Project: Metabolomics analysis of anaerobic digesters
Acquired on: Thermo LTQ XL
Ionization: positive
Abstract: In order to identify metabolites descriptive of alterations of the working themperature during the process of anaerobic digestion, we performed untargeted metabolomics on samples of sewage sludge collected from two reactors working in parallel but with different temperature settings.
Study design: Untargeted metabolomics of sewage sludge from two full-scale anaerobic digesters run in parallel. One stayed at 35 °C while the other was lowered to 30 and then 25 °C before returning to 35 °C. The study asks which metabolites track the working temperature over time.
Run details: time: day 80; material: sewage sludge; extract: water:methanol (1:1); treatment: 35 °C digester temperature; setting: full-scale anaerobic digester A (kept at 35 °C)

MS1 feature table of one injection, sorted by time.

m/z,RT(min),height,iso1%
81.987,7.32,1.7e4,-
204.141,7.32,1.1e4,-
364.091,7.33,1.2e4,-
456.316,7.33,1.2e4,-
580.352,7.35,1.8e4,-
337.125,7.35,1.8e4,-
268.097,7.35,1.4e4,-
461.272,7.35,9.8e3,-
96.921,7.35,9.7e3,-
321.151,7.36,3.0e4,-
178.125,7.36,1.0e4,-
207.158,7.36,7.8e3,-
79.989,7.38,2.7e5,-
403.230,7.38,1.7e4,-
166.113,7.38,1.2e4,-
286.273,7.39,1.1e5,18
326.305,7.39,9.9e3,-
608.383,7.41,6.1e4,23
629.313,7.41,3.2e4,-
316.196,7.41,1.8e4,-
601.282,7.41,1.6e4,-
163.968,7.41,1.4e4,-
398.274,7.41,1.3e4,-
130.158,7.42,2.8e5,-
102.074,7.42,2.5e4,-
303.141,7.42,1.9e4,-
114.091,7.42,1.5e4,-
346.331,7.44,1.1e4,-
334.273,7.44,9.8e3,-
79.989,7.45,2.9e5,-
340.237,7.45,1.7e4,-
260.221,7.45,1.1e4,-
692.984,7.45,8.7e3,-
123.091,7.47,1.8e5,-
345.188,7.47,4.1e4,-
274.237,7.47,2.3e4,-
645.307,7.47,1.0e4,-
279.170,7.48,4.5e4,-
399.357,7.48,1.9e4,-
435.250,7.48,9.8e3,-
287.116,7.50,9.1e4,-
131.162,7.51,1.8e4,-
624.379,7.53,1.7e4,-
326.067,7.53,1.2e4,-
81.044,7.53,9.7e3,-
194.675,7.54,1.2e4,-
83.060,7.54,1.1e4,-
717.466,7.56,3.0e5,35
340.259,7.56,1.2e5,37
361.229,7.56,5.3e4,-
359.240,7.56,3.9e4,-
754.439,7.56,2.5e4,-
105.042,7.56,1.5e4,-
526.430,7.56,8.9e3,-
358.725,7.56,8.5e3,-
698.485,7.57,2.2e4,121
755.430,7.57,1.8e4,-
164.113,7.59,4.3e4,-
652.411,7.59,4.2e4,28
704.502,7.59,2.4e4,-
265.154,7.59,2.1e4,-
146.093,7.59,1.8e4,-
701.516,7.59,1.5e4,-
737.564,7.60,1.1e5,51
319.115,7.60,7.6e4,-
298.185,7.60,7.0e4,17
250.179,7.60,1.5e4,-
645.309,7.60,1.4e4,-
389.214,7.60,1.1e4,-
297.126,7.60,8.4e3,-
165.109,7.61,8.6e4,-
753.435,7.61,5.2e4,-
268.097,7.61,2.3e4,-
673.340,7.61,2.2e4,-
262.201,7.61,1.7e4,-
287.146,7.61,1.6e4,-
261.159,7.63,1.5e4,-
288.117,7.63,1.5e4,-
81.987,7.64,2.3e4,-
358.270,7.64,1.6e4,-
204.141,7.66,1.6e4,-
197.164,7.66,1.4e4,-
320.118,7.66,1.1e4,-
331.172,7.67,1.8e4,-
207.159,7.67,9.6e3,-
546.398,7.67,7.9e3,-
204.994,7.69,1.3e4,-
361.730,7.70,3.0e4,-
178.125,7.72,1.5e4,-
202.179,7.72,1.3e4,-
289.096,7.72,1.1e4,-
150.094,7.72,8.5e3,-
155.154,7.73,5.0e4,-
380.253,7.73,1.8e4,-
260.221,7.73,1.7e4,-
717.367,7.73,1.6e4,-
624.379,7.73,1.4e4,-
246.206,7.75,1.7e5,14
286.118,7.75,2.9e4,-
696.437,7.75,2.9e4,-
286.107,7.75,1.7e4,-
378.321,7.75,1.1e4,-
281.116,7.75,9.0e3,-
243.287,7.76,9.8e3,-
79.989,7.78,3.6e5,-
325.072,7.79,1.6e4,-
161.107,7.81,1.2e4,-
438.379,7.81,8.0e3,-
609.174,7.81,7.8e3,-
344.254,7.82,2.4e4,-
104.992,7.82,9.0e3,-
64.015,7.84,2.8e5,-
668.405,7.84,1.0e4,-
761.393,7.84,9.6e3,-
370.179,7.85,3.1e4,-
268.097,7.85,2.8e4,24
689.336,7.85,9.8e3,-
164.079,7.87,1.1e4,-
290.268,7.87,9.3e3,-
370.735,7.87,7.6e3,-
164.102,7.88,1.9e4,-
247.143,7.88,1.7e4,-
111.091,7.88,1.3e4,-
189.032,7.88,8.8e3,-
379.248,7.90,3.8e4,45
740.463,7.90,1.7e4,-
146.094,7.90,1.4e4,-
389.713,7.91,1.5e4,-
286.121,7.91,1.5e4,-
712.434,7.91,7.6e3,-
164.113,7.93,5.2e4,-
59.059,7.93,2.1e4,-
286.106,7.93,1.9e4,-
124.086,7.93,1.5e4,-
286.099,7.93,8.3e3,-
79.989,7.96,3.6e5,-
275.277,7.96,9.0e3,-
482.404,7.96,7.6e3,-
411.726,7.97,2.3e4,-
263.142,7.97,2.3e4,-
114.091,7.97,1.3e4,-
401.261,7.99,5.6e4,-
164.099,7.99,1.5e4,-
784.491,7.99,1.3e4,-
329.152,7.99,1.1e4,-
392.748,7.99,1.0e4,-
398.002,7.99,9.3e3,-
151.096,7.99,8.5e3,-
242.087,7.99,8.4e3,-
372.347,8.00,1.3e4,-
101.073,8.02,1.5e4,-
370.331,8.02,9.5e3,-
366.202,8.02,9.3e3,-
401.763,8.03,2.1e4,-
387.246,8.03,1.8e4,-
288.116,8.03,9.8e3,-
267.170,8.05,1.6e4,-
414.322,8.05,1.6e4,-
164.114,8.06,4.4e4,-
423.776,8.06,3.1e4,28
246.189,8.06,2.4e4,-
180.138,8.06,2.3e4,-
475.325,8.06,2.2e4,73
286.105,8.06,2.0e4,-
330.336,8.06,1.2e4,-
171.068,8.06,1.0e4,-
472.315,8.08,1.9e5,43
268.098,8.08,2.5e4,-
464.334,8.08,2.5e4,35
483.312,8.08,2.5e4,43
397.710,8.08,1.1e4,-
167.110,8.08,1.1e4,-
402.313,8.08,8.9e3,-
104.107,8.08,8.5e3,-
267.134,8.08,7.9e3,-
453.342,8.09,1.7e5,46
286.108,8.09,1.8e4,-
83.060,8.09,9.8e3,-
206.991,8.09,8.2e3,-
64.015,8.11,2.7e5,-
245.185,8.11,2.3e5,-
423.274,8.11,6.5e4,13
192.141,8.11,3.3e4,-
433.739,8.11,2.4e4,51
117.113,8.11,2.1e4,-
225.134,8.11,1.2e4,-
358.367,8.11,1.0e4,-
444.202,8.11,9.4e3,-
138.091,8.12,1.8e4,-
189.032,8.12,9.4e3,-
164.116,8.14,2.3e4,-
325.072,8.14,1.3e4,-
180.978,8.14,1.2e4,-
112.896,8.14,1.1e4,-
150.094,8.14,1.1e4,-
60.044,8.15,3.6e5,-
165.109,8.15,1.9e5,-
81.987,8.15,2.3e4,-
253.085,8.15,1.9e4,-
463.302,8.15,1.6e4,-
